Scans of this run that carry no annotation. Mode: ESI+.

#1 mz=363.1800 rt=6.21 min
<peaks>
  363.1765,999
  345.1677,235
  317.1728,157
  299.1624,139
  327.1569,103
  285.1471,93
  303.1577,92
  271.1685,70
  301.1777,70
  257.1537,64
  281.1526,60
  135.0803,58
  271.1310,57
  303.1216,57
  243.1365,54
  331.1154,49
  163.1117,49
  317.1369,47
  257.1168,46
  217.1224,45
  203.1060,44
  229.1228,41
</peaks>

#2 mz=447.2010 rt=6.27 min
<peaks>
  447.2009,999
  293.2658,110
  84.0803,94
  429.1880,93
  383.1841,73
  369.1689,60
  209.2079,55
  429.1457,47
  292.2615,47
  355.1888,46
  294.2703,46
  319.1508,45
  341.1737,44
  208.2059,43
  403.2097,43
  429.2292,41
  415.1331,41
  401.1955,40
  159.0794,40
  387.1837,40
  161.0957,40
  275.2557,39
</peaks>

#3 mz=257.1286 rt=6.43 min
<peaks>
  257.1292,999
  229.1332,431
  242.1046,295
  228.0886,226
  229.0980,210
  212.1067,112
  240.1017,56
  239.1176,35
  214.1248,24
  184.1118,22
  200.0938,15
  197.0823,14
  201.1035,13
  213.0658,12
  214.1095,12
  201.1390,12
  211.1477,12
  239.1429,10
  227.0821,10
  197.1324,9
  187.0870,8
  197.0964,8
</peaks>

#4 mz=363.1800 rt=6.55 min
<peaks>
  363.1756,999
  345.1671,168
  285.1471,89
  303.1578,83
  317.1725,83
  299.1624,80
  327.1567,70
  236.0606,55
  331.1514,54
  303.1213,51
  257.1526,49
  271.1670,48
  331.1151,40
  271.1317,40
  189.0902,38
  243.1351,36
  109.0640,36
  345.1310,35
  189.1261,35
  313.1405,35
  175.1110,35
  151.0751,35
</peaks>

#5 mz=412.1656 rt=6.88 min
<peaks>
  412.1681,999
  278.1282,513
  107.0484,141
  288.1132,99
  394.2043,54
  394.1649,37
  380.2338,36
  189.1253,36
  183.9256,29
  197.9119,28
  98.0985,25
  240.1095,25
  69.9895,24
  256.1502,24
  156.1063,24
  62.8892,23
  56.9790,23
  55.9164,21
</peaks>

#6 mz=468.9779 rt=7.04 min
<peaks>
  468.9765,999
  174.0671,116
  169.0127,53
  175.0748,46
  186.0153,18
  342.0721,13
  326.9507,12
  300.9715,12
  324.0635,6
</peaks>

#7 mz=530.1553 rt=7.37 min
<peaks>
  214.1584,999
  341.0023,697
  530.1531,423
  215.1619,18
  342.0042,12
</peaks>

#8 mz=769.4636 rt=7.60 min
<peaks>
  769.4612,999
  710.4428,326
  709.4399,256
  692.4280,109
  752.4458,99
  691.4328,82
  271.3398,28
  674.4109,22
  416.6810,20
  218.1184,20
  580.2417,20
  88.0793,19
  194.2292,19
  220.1087,18
</peaks>

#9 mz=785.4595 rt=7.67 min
<peaks>
  785.4556,999
  725.4363,172
  707.4142,48
  726.4290,43
  391.8396,33
  557.5051,33
  697.6689,32
  582.8951,30
  209.1603,30
  209.1179,30
  390.3848,29
  413.8961,29
  430.1814,29
  94.9072,28
  131.1438,28
  482.0769,28
  125.8753,28
  147.1567,25
</peaks>

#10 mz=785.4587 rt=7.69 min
<peaks>
  785.4561,999
  725.4347,583
  726.4385,382
  707.4240,210
  767.4477,123
  708.4280,121
  689.4106,88
  768.4492,73
  690.4109,42
  184.0739,42
  530.3575,30
  672.4044,28
  671.3949,27
  708.9095,16
  723.7292,15
  653.3871,15
  279.1335,15
  445.7497,13
  117.1036,13
  232.2203,12
  339.7111,12
  525.5738,12
</peaks>

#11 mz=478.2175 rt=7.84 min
<peaks>
  112.1116,999
  350.3043,493
  478.2131,126
  238.2160,86
  332.2938,56
</peaks>

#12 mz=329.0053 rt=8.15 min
<peaks>
  98.9837,999
  174.9917,193
  116.9942,117
  176.9887,94
  311.1644,75
  283.1693,47
  269.1537,46
  311.2005,42
  140.0100,25
  158.1173,25
  176.1278,22
  245.1177,22
  252.9979,19
  301.1798,19
  241.1593,18
  297.1484,18
  255.1380,17
  265.1586,17
  283.2053,16
  283.1322,16
  255.1743,15
  159.1189,15
</peaks>

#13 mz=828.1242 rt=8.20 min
<peaks>
  536.3202,999
  538.3359,301
  466.2780,141
  346.1852,88
  184.0725,73
  132.1017,57
  192.1231,51
  386.2166,44
  572.2961,42
  373.2087,42
  664.2344,40
  104.1067,39
  412.2323,26
  248.1499,22
  700.2042,22
  190.1090,15
  666.2441,14
  687.8792,14
  502.2555,10
  333.1758,10
  372.2017,10
</peaks>

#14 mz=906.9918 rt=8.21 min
<peaks>
  524.3204,999
  506.3101,308
  236.1489,183
  184.0726,83
  652.2311,71
  526.3434,41
  508.3230,32
  290.1591,31
  348.1999,30
  304.1749,23
  144.1018,22
  109.0642,21
  160.0966,21
  100.1121,20
  174.8038,17
  256.0968,12
  251.2055,12
  55.0067,12
  435.0678,11
  77.0972,11
  104.1068,11
  583.2878,11
</peaks>

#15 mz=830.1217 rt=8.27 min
<peaks>
  536.3203,999
  538.3325,515
  466.2791,112
  346.1855,81
  540.3425,75
  574.2941,64
  386.2171,44
  702.2083,38
  664.2323,37
  373.2073,34
  412.2322,28
  666.2382,23
  468.2862,22
  347.1905,17
  184.0734,17
  190.1070,14
  348.1930,13
  480.2924,13
  372.2007,12
  458.2737,11
  478.2783,11
  370.1849,11
</peaks>

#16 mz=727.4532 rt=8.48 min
<peaks>
  695.4244,999
  727.4429,386
  677.4146,207
  184.0738,81
  405.2746,50
  659.3977,49
  467.8556,32
  511.7567,30
  221.1758,30
  135.0807,29
  306.7000,28
  471.2392,27
  179.9707,27
  478.5746,26
  353.1685,26
  167.1064,26
  368.8755,26
  178.2271,26
  362.3397,25
  314.1562,25
  69.0957,24
  287.2673,23
</peaks>

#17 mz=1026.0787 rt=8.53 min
<peaks>
  606.3613,999
  608.3768,442
  536.3199,111
  734.2715,69
  642.3357,56
  190.1063,55
  184.0725,54
  360.1996,54
  440.2628,53
  374.2151,50
  320.1694,47
  404.2269,46
  482.2708,46
  770.2490,42
  132.1014,30
  402.2110,30
  361.2068,30
  400.2307,24
  403.2149,24
  264.1428,24
  736.2794,23
  456.2554,21
</peaks>

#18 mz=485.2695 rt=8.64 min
<peaks>
  285.2416,999
  139.0150,238
  286.2450,210
  213.0517,90
  405.2390,46
  201.0340,38
  177.0306,28
  302.2237,22
  195.0412,19
  211.2052,18
  95.0851,16
  121.0677,15
  229.2156,13
  406.2426,12
  109.1007,12
  71.0852,11
</peaks>

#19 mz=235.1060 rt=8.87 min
<peaks>
  235.1056,999
  151.0386,562
  111.0532,217
  152.0419,26
</peaks>

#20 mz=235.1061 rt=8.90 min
<peaks>
  235.1054,999
  151.0385,466
  111.0531,173
  152.0418,12
</peaks>

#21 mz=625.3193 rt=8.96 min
<peaks>
  625.3177,999
  437.2133,371
  423.1969,275
  451.2274,257
  225.1082,158
  184.0734,135
  211.0939,108
  497.2477,93
  465.2436,82
  197.0789,76
  227.1272,61
  133.1005,58
  207.1373,56
  593.3815,53
  189.1277,42
  409.1824,41
  127.1498,39
  199.1965,39
  203.1063,37
  181.1477,37
  295.9228,36
  501.2253,35
</peaks>

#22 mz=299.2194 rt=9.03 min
<peaks>
  299.3491,999
  298.3460,186
  299.2188,113
  299.0799,19
</peaks>

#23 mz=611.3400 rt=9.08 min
<peaks>
  611.3386,999
  423.2337,498
  409.2182,472
  451.2285,338
  225.1090,220
  211.0933,95
  184.0728,78
  227.1269,73
  401.2526,65
  424.2374,55
  183.0988,55
  410.2207,49
  452.2314,38
  125.0934,34
  387.2366,34
  189.1114,31
  203.1277,28
  429.2454,22
  249.1074,18
  185.0732,15
  97.0983,13
  135.0780,13
</peaks>

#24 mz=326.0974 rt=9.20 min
<peaks>
  163.1481,999
  97.1009,595
  266.1288,508
  83.0852,473
  321.3624,424
  308.1679,421
  142.1210,403
  121.1011,379
  198.1844,348
  98.9676,343
  142.9663,342
  100.0757,329
  151.0778,314
  125.0949,314
  250.7330,291
  291.7490,289
  190.0912,289
  89.0192,284
  51.0411,277
</peaks>

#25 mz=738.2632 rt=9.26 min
<peaks>
  574.3715,999
  576.3872,294
  575.3745,118
  132.1013,61
  400.2314,57
  440.2625,55
  610.3464,45
  480.2926,38
  738.2599,36
  184.0730,34
  577.3919,31
  192.1222,28
  190.1072,27
  320.1687,23
  104.1064,17
  248.1488,16
  360.1986,16
  702.2746,13
  264.1440,12
  59.0732,12
  426.2472,11
  506.3103,11
</peaks>

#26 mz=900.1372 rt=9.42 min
<peaks>
  572.3558,999
  574.3713,836
  400.2313,104
  608.3335,97
  736.2440,96
  494.3097,95
  184.0727,92
  610.3485,81
  576.3877,78
  132.1013,76
  320.1687,75
  190.1068,74
  360.1988,53
  573.3658,52
  738.2587,51
  440.2619,33
  504.2912,32
  264.1444,31
  192.1228,27
  478.2778,27
  480.2890,26
  248.1489,25
</peaks>

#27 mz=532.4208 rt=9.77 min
<peaks>
  532.4148,999
  341.3046,17
  369.2991,9
  514.2827,7
</peaks>

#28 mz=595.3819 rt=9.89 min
<peaks>
  595.3794,999
  184.0726,111
  185.0759,21
  369.2974,8
  231.0614,6
</peaks>

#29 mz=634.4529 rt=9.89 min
<peaks>
  133.0854,999
  634.4550,827
  89.0592,809
  291.2303,785
  247.2048,585
  184.0727,576
  165.0907,251
  71.0851,208
  121.0644,207
  169.0249,199
  124.9991,198
  177.1108,196
  85.1007,194
  104.1062,152
  87.0438,132
  147.0801,122
  131.0700,95
  149.0955,95
  465.3539,91
  107.0701,90
  167.1064,84
  209.1168,81
</peaks>

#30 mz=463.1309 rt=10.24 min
<peaks>
  435.1492,999
  95.0852,915
  403.2498,595
  133.1007,591
  81.0696,573
  135.1170,523
  197.0965,485
  138.0909,388
  123.0800,384
  329.3516,355
  445.2714,345
  201.1427,342
  165.1255,341
  150.1199,330
  111.9683,316
  224.0682,306
  63.9391,277
</peaks>

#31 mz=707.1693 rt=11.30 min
<peaks>
  707.1660,999
  524.3048,68
  444.3361,52
  519.3591,51
  423.1995,48
  523.2980,43
  323.0868,40
  498.3768,35
  211.0941,32
  533.3801,32
  443.3333,30
  446.3438,29
  66.0472,17
  525.3054,17
  322.0341,16
  496.3616,16
  454.2173,15
  690.4144,15
  370.2169,14
  104.9939,14
  72.0290,14
  337.3997,14
</peaks>

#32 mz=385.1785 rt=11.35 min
<peaks>
  385.1780,999
  385.2906,277
  385.1425,111
  384.1330,7
  384.3281,5
</peaks>

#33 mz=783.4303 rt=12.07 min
<peaks>
  555.2191,999
  783.4266,451
  556.2222,217
  270.9850,104
  273.1793,96
  309.2777,67
  329.0265,54
  288.9968,24
  230.9921,18
  453.2805,14
  274.1831,11
  307.2245,10
</peaks>

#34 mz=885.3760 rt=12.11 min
<peaks>
  721.4834,999
  469.2755,833
  493.2754,316
  723.4987,195
  285.2417,115
  495.2903,62
  211.2053,33
  447.2919,25
  185.0417,17
  95.0850,17
  309.2397,17
  203.0526,16
  243.0837,16
  145.0497,15
  227.2012,14
  471.2942,11
  164.9171,11
  827.1728,11
  97.0281,10
  85.0280,10
  525.3851,10
</peaks>

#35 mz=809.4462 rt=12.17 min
<peaks>
  555.2184,999
  809.4426,705
  581.2350,523
  270.9846,191
  299.1957,99
  273.1783,91
  329.0273,87
  525.3700,50
  556.2213,35
  288.9952,34
  82.0487,18
  54.0019,17
  230.9931,17
  611.0548,16
  283.7432,16
  130.8882,16
  507.2314,16
  621.5543,16
  421.2681,15
  227.2158,15
  330.1559,15
  212.9937,15
</peaks>

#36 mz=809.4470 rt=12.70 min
<peaks>
  555.2192,999
  809.4425,885
  581.2355,876
  270.9854,220
  329.0276,119
  299.1963,118
  273.1803,98
  556.2242,51
  479.2975,41
  288.9978,31
  84.0359,21
  119.8835,19
  350.2928,19
  60.9748,18
  226.8357,18
  58.9364,16
</peaks>

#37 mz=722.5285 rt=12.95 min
<peaks>
  537.3109,999
  467.2329,242
  607.3887,235
  397.1559,23
  677.4606,16
  397.2720,15
  71.0852,13
</peaks>

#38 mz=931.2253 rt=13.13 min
<peaks>
  931.2202,999
  839.7463,26
  56.9188,21
  663.4490,20
  576.8557,20
  794.3584,20
  530.2026,19
  701.4546,19
  127.0843,18
  782.4810,18
  101.9202,18
  714.0803,18
  406.2032,17
  91.0105,17
  623.6642,17
  673.3797,17
  704.7684,17
  698.0546,17
  232.0846,17
  185.9223,17
  209.1730,16
  54.9345,16
</peaks>

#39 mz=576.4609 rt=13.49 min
<peaks>
  576.4617,999
  348.2502,273
  334.2400,218
  352.2510,138
  558.4514,22
  124.0059,22
  298.7947,10
  268.6992,10
  137.0483,10
  199.0106,10
  382.0617,10
  152.0664,9
  453.8387,9
  184.1855,9
  462.0339,9
  148.1452,9
  395.3638,9
  231.9907,8
  59.9275,8
  249.0037,8
  89.1017,8
</peaks>

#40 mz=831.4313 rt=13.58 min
<peaks>
  555.2188,999
  831.4269,809
  603.2186,700
  270.9853,182
  321.1793,114
  273.1793,91
  329.0264,91
  556.2220,56
  604.2170,40
  288.9961,32
  342.3434,18
  490.9364,18
  202.0943,17
  278.9165,16
  780.0220,16
  477.8223,15
  360.2035,15
  429.4784,15
  641.8896,15
  109.9635,14
  161.9054,14
  99.0054,14
</peaks>

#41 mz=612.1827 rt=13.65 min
<peaks>
  357.0668,999
  355.0688,592
  239.0943,570
  91.0569,453
  299.0608,395
  356.0695,380
  301.0585,312
  167.0549,288
  241.0911,255
  375.0774,218
  420.9922,213
  285.0085,182
  240.0948,174
  300.0613,168
  303.0193,132
  373.0788,125
  287.0106,122
  114.0729,108
  305.0187,106
  286.0089,105
  221.0836,96
  149.0444,86
</peaks>

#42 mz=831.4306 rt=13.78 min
<peaks>
  555.2187,999
  831.4270,801
  603.2181,577
  270.9849,224
  321.1787,150
  273.1792,93
  329.0238,88
  288.9967,47
  126.8664,26
  273.0140,26
  790.5314,25
  258.1920,25
  369.2361,24
  698.4286,24
  90.1191,24
  71.0260,24
  234.0562,23
  211.0118,22
  72.9210,22
  87.0686,22
  82.9345,21
  60.9820,20
</peaks>

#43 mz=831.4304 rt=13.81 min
<peaks>
  555.2184,999
  831.4250,705
  603.2180,602
  270.9850,203
  321.1795,136
  329.0253,117
  273.1791,95
  288.9954,76
  223.1685,28
  286.2475,27
  603.1340,25
  506.7393,25
  224.9362,24
  331.0162,23
  750.8882,23
  537.2446,23
  87.0563,23
  68.0159,22
  548.0662,22
  287.7758,21
  237.7754,21
  114.9091,21
</peaks>

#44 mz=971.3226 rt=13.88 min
<peaks>
  581.4156,999
  325.2347,262
  371.2180,208
  583.4232,154
  353.2051,120
  285.2428,77
  296.7791,69
  194.1694,61
  698.3060,51
  613.9397,50
  571.3297,49
  185.8953,49
  106.0785,47
  847.0249,47
  746.1870,47
  230.9944,46
  893.8726,46
  293.3098,46
  229.8272,45
  81.0286,43
  205.1503,43
  114.8451,43
</peaks>

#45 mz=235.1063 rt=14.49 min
<peaks>
  235.1053,999
  151.0385,492
  111.0531,176
  217.1214,48
  175.1113,39
  217.0853,37
  175.0744,31
  189.1267,30
  189.0902,26
  147.0795,25
  161.0954,23
  193.0853,22
  131.9738,22
  207.0527,20
  179.1066,19
  217.1574,18
  203.0693,18
  113.9633,18
  193.1227,17
  161.1321,17
  151.0749,16
  147.1163,11
</peaks>

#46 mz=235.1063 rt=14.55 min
<peaks>
  235.1066,999
  151.0384,475
  111.0531,166
  175.1111,51
  217.1209,41
  217.0841,41
  175.0751,36
  189.1269,32
  193.1222,27
  193.0859,24
  179.1068,23
  151.0752,22
  207.0539,21
  161.0960,21
  189.0911,21
  207.1017,20
  211.9274,20
  131.0856,17
  217.1587,15
  203.0697,14
  224.8985,12
  161.0599,12
</peaks>

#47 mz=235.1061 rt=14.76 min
<peaks>
  235.1056,999
  151.0385,493
  111.0530,158
  217.1212,50
  207.0529,45
  175.1105,42
  189.1274,40
  151.0748,34
  175.0749,34
  217.0852,28
  189.0910,26
  161.0955,25
  179.1065,24
  207.1008,20
  165.0905,19
  211.9270,18
  177.0910,18
  193.1212,18
  147.1173,17
  193.0860,16
  119.0849,15
  163.0742,14
</peaks>

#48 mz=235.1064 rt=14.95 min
<peaks>
  235.1047,999
  151.0385,447
  111.0532,149
  217.1204,48
  175.0739,42
  189.1262,40
  175.1111,37
  147.1164,29
  207.0526,27
  189.0903,26
  179.1052,25
  217.0846,24
  217.1579,22
  193.1206,21
  207.1005,20
  203.0685,19
  207.1366,18
  161.0590,18
  179.0695,18
  161.0956,17
  161.1320,15
  133.1007,14
</peaks>

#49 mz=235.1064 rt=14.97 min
<peaks>
  235.1061,999
  151.0384,482
  111.0531,145
  217.1202,50
  175.1115,47
  175.0753,42
  161.0956,40
  189.1276,39
  217.0855,37
  207.0544,35
  189.0913,34
  179.1070,32
  203.0701,26
  193.1219,22
  179.0701,21
  199.1136,20
  147.0805,20
  151.0743,17
  123.0807,17
  161.0593,16
  217.1587,13
  207.1002,12
</peaks>

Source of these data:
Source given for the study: environmental samples
Mass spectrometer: LTQ Orbitrap Elite
Material: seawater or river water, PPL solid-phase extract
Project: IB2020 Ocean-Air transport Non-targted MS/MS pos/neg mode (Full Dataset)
